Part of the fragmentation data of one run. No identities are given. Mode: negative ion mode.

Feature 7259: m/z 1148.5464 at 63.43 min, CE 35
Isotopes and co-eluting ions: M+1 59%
Mass	abundance
622.434	0.12
623.282	0.03
697.281	0.04
841.462	1.00
842.499	0.22
934.244	0.02
935.348	0.05
1104.816	0.03
1105.583	0.04
1130.647	0.09
1131.697	0.07

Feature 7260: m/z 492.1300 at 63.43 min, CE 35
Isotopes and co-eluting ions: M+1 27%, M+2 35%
Mass	abundance
277.246	0.02
403.235	0.02
445.257	0.06
446.407	0.03
448.262	0.03
454.230	0.55
455.231	0.17
456.284	1.00
474.148	0.03
477.112	0.04

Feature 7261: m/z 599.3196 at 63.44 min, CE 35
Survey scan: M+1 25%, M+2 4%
Mass	abundance
222.875	0.07
223.988	0.06
224.984	0.02
241.045	0.53
242.092	0.13
243.085	0.06
283.314	1.00
315.098	0.53
316.234	0.31
316.946	0.02
419.330	0.31
420.360	0.55
421.082	0.05
421.714	0.04
437.696	0.02
540.477	0.02
554.985	0.12
557.421	0.05
564.825	0.03
569.171	0.06
583.194	0.07

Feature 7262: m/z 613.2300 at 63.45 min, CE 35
Mass	abundance
215.015	0.06
241.083	0.05
243.240	0.18
285.146	0.11
287.237	0.45
313.230	0.04
316.237	0.05
331.110	0.47
352.318	0.03
358.400	0.05
383.225	0.04
387.141	0.08
388.078	0.05
402.079	0.15
404.275	0.05
416.194	0.14
437.120	0.05
487.317	0.04
489.434	0.07
490.358	0.06
492.211	0.03
507.391	0.10
508.403	0.90
509.190	0.22
525.247	0.29
539.421	0.07
551.386	0.07
567.009	0.12
569.202	1.00
578.468	0.09
581.293	0.13
583.348	0.47
584.325	0.07
595.183	0.17
597.643	0.07
598.260	0.05

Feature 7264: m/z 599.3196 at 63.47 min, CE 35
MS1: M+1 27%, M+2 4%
Mass	abundance
223.094	0.03
241.068	0.29
283.310	1.00
315.054	0.26
419.373	0.34

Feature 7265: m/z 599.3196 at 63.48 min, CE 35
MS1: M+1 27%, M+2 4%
Mass	abundance
223.036	0.03
241.062	0.34
283.297	1.00
284.329	0.20
315.092	0.39
316.041	0.03
333.200	0.02
419.307	0.47
420.416	0.09
437.329	0.02

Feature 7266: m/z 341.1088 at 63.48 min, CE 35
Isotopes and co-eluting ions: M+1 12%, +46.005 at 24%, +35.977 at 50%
Mass	abundance
100.966	0.07
112.980	0.18
118.957	0.20
130.885	0.03
143.101	0.23
148.914	0.04
161.011	0.47
179.029	1.00
185.856	0.04
198.186	0.02
239.163	0.02
281.042	0.04
282.204	0.03
296.234	0.07
297.252	0.19
305.351	0.05
323.207	0.55
324.158	0.02
325.320	0.06
326.164	0.14
337.109	0.03

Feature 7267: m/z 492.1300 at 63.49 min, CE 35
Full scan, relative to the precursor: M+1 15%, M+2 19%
Mass	abundance
295.338	0.07
445.448	0.03
448.147	0.02
454.232	0.43
455.324	0.15
456.323	1.00
457.248	0.03
473.987	0.03
477.203	0.02

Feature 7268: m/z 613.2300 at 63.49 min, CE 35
Mass	abundance
215.231	0.13
241.299	0.04
243.224	0.11
268.710	0.04
281.281	0.03
287.137	0.39
331.256	0.73
343.357	0.09
345.749	0.08
402.080	0.21
416.355	0.34
422.476	0.03
432.122	0.09
444.509	0.05
446.446	0.05
485.269	0.04
495.246	0.12
507.409	0.08
508.486	0.61
509.540	0.16
517.330	0.04
525.339	0.36
539.369	0.20
551.413	0.08
552.736	0.05
554.845	0.09
567.048	0.14
569.312	1.00
575.124	0.10
576.553	0.05
577.205	0.05
582.620	0.19
583.397	0.96
584.366	0.04
595.282	0.32
598.412	0.07

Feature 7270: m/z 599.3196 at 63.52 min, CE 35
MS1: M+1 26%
Mass	abundance
223.051	0.07
241.025	0.75
315.156	0.90
333.377	0.03
376.355	0.03
419.258	1.00
437.460	0.03
515.246	0.03
581.309	0.03

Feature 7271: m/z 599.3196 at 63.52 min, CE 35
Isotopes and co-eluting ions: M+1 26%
Mass	abundance
222.994	0.03
241.056	0.28
241.987	0.03
283.305	1.00
315.055	0.33
316.071	0.03
419.292	0.41
420.309	0.10

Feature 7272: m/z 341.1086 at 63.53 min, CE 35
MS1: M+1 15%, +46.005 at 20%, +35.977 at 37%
Mass	abundance
101.077	0.06
112.859	0.17
118.992	0.06
124.987	0.02
143.015	0.22
149.027	0.07
159.192	0.03
161.062	0.19
178.911	1.00
184.808	0.03
267.261	0.04
272.745	0.06
278.067	0.03
279.216	0.05
280.706	0.02
282.107	0.04
295.008	0.06
297.286	0.16
305.053	0.16
309.323	0.03
311.068	0.02
313.233	0.02
323.298	0.70
326.232	0.28

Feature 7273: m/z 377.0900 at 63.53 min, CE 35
Mass	abundance
161.007	0.23
179.005	0.06
215.019	0.06
221.124	0.05
232.237	0.03
233.115	0.03
263.114	0.03
275.256	0.04
279.263	0.02
291.227	0.04
297.230	0.05
303.147	0.02
309.093	0.05
317.149	0.02
331.222	0.08
333.149	0.10
334.261	0.06
341.195	1.00
342.018	0.03
343.888	0.08
347.006	0.02
350.071	0.02
358.315	0.04
359.214	0.13
360.779	0.05
362.060	0.17

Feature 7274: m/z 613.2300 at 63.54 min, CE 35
Mass	abundance
215.249	0.19
219.990	0.05
285.309	0.05
287.173	0.47
317.147	0.04
331.182	0.80
340.860	0.07
373.121	0.10
383.292	0.05
384.441	0.06
386.935	0.04
400.074	0.04
402.238	0.31
410.155	0.06
416.429	0.25
420.447	0.04
432.385	0.08
446.160	0.04
479.196	0.06
484.952	0.08
495.408	0.06
508.544	0.76
509.465	0.25
521.052	0.04
524.431	0.10
525.553	0.22
534.124	0.08
537.685	0.05
539.466	0.15
541.111	0.07
551.147	0.04
567.112	0.16
569.270	1.00
577.237	0.11
583.465	0.60
595.162	0.30

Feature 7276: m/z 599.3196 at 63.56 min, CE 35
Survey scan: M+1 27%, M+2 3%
Mass	abundance
223.037	0.04
241.005	0.32
283.310	1.00
315.160	0.28
419.352	0.35
437.402	0.03

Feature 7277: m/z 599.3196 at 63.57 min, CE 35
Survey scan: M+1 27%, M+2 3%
Mass	abundance
222.999	0.03
241.060	0.33
283.316	1.00
284.247	0.21
315.117	0.39
316.135	0.03
419.349	0.48
420.339	0.06
437.348	0.03

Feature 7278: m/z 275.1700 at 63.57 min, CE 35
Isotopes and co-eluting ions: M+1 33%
Mass	abundance
231.175	0.02
257.156	1.00
259.264	0.04

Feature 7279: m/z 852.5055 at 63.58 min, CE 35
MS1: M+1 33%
Mass	abundance
529.640	0.05
604.369	0.06
626.692	0.03
669.754	0.05
701.609	0.03
759.784	0.03
781.331	0.05
793.520	1.00
808.728	0.02
815.876	0.05
820.070	0.05
822.673	0.02

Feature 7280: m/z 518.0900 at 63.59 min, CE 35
Mass	abundance
194.918	0.05
243.925	0.05
271.027	0.03
328.146	0.03
330.232	0.02
344.231	0.02
386.205	0.03
390.072	0.02
434.222	0.03
445.369	0.05
446.098	0.20
454.129	0.06
458.017	0.07
461.164	0.02
467.457	0.03
471.262	0.04
472.062	0.08
474.203	0.06
480.346	0.09
482.146	1.00
499.833	0.14
500.694	0.08
501.739	0.05
502.358	0.02
503.102	0.04
510.654	0.02

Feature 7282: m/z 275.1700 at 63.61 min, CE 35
Mass	abundance
257.132	1.00
259.201	0.02

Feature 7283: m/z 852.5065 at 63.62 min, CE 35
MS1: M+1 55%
Mass	abundance
255.277	0.05
277.196	0.03
295.343	0.07
651.609	0.02
669.372	0.09
701.552	0.12
713.838	0.14
718.557	0.03
781.608	0.04
791.763	0.02
792.835	0.19
793.468	1.00
805.871	0.03
825.212	0.03
833.569	0.03

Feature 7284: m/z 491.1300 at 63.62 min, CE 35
Mass	abundance
445.433	0.05
453.212	0.09
454.201	1.00
455.245	0.71
456.307	0.21
473.053	0.07
475.374	0.02
476.146	0.04

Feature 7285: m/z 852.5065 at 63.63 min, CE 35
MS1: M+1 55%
Mass	abundance
384.917	0.04
609.031	0.06
669.565	0.07
673.342	0.04
701.524	0.07
702.340	0.02
713.596	0.06
714.983	0.08
719.359	0.02
781.477	0.07
793.482	1.00
794.550	0.64
807.145	0.02
809.473	0.02
816.854	0.06
834.044	0.13

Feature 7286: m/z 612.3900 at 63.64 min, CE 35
Mass	abundance
241.180	0.06
285.169	0.07
286.901	0.18
327.086	0.08
328.211	0.04
402.337	0.03
405.812	0.03
437.538	0.09
450.354	0.04
454.318	0.04
463.403	0.02
487.036	0.04
500.485	0.02
506.110	0.03
508.440	1.00
510.614	0.06
515.746	0.04
520.096	0.04
525.201	0.03
535.433	0.04
543.970	0.04
550.134	0.03
551.288	0.03
562.475	0.05
568.374	0.13
569.570	0.04
574.226	0.04
575.910	0.27
576.519	0.03
583.224	0.14
594.114	0.08
597.647	0.10
598.561	0.11
603.736	0.31

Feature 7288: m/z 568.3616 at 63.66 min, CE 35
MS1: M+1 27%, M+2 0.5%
Mass	abundance
508.401	1.00

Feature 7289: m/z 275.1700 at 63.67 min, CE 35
Mass	abundance
257.234	1.00
259.109	0.03

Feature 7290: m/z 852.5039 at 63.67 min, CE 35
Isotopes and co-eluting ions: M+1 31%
Mass	abundance
496.673	0.02
669.794	0.02
701.215	0.04
762.865	0.03
781.493	0.07
793.414	1.00
794.016	0.05
802.814	0.07
815.958	0.04

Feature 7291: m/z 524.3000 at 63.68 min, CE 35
Mass	abundance
152.966	0.02
179.862	0.02
249.271	0.03
288.068	0.03
301.108	0.07
311.111	0.07
335.992	0.02
344.910	0.03
355.855	0.06
393.203	0.02
416.295	0.03
430.220	0.04
432.252	0.03
437.281	1.00
448.089	0.02
463.509	0.05
464.448	0.38
465.246	0.04
466.738	0.03
478.108	0.03
479.922	0.10
480.534	0.11
481.455	0.03
486.322	0.10
488.268	0.18
492.068	0.04
505.519	0.05
506.291	0.23
507.173	0.18
509.522	0.08

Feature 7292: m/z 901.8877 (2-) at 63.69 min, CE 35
Mass	abundance
290.233	0.08
306.116	0.41
307.149	0.15
557.342	0.08
689.485	0.10
733.840	0.22
746.189	0.13
759.170	0.76
764.159	0.09
783.834	0.09
786.650	0.12
810.698	0.14
812.414	0.38
817.052	0.11
825.248	0.11
826.586	0.13
841.587	0.26
848.008	0.19
866.049	0.19
876.635	0.12
879.723	0.15
884.757	0.14
887.377	0.09
1003.584	0.17
1191.435	0.33
1206.558	0.19
1207.738	0.33
1420.695	0.13
1479.599	0.09
1480.621	0.41
1497.397	0.52
1498.681	0.68
1499.908	0.20
1513.462	0.53
1514.828	1.00
1515.672	0.20

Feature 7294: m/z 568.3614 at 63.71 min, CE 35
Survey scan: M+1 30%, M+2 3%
Mass	abundance
508.400	1.00

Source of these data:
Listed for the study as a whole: food metagenome, blank sample
Instrument: LTQ-FT (Thermo Fisher Scientific)
This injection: organism: food metagenome; food: Pork sausage Vienna
Data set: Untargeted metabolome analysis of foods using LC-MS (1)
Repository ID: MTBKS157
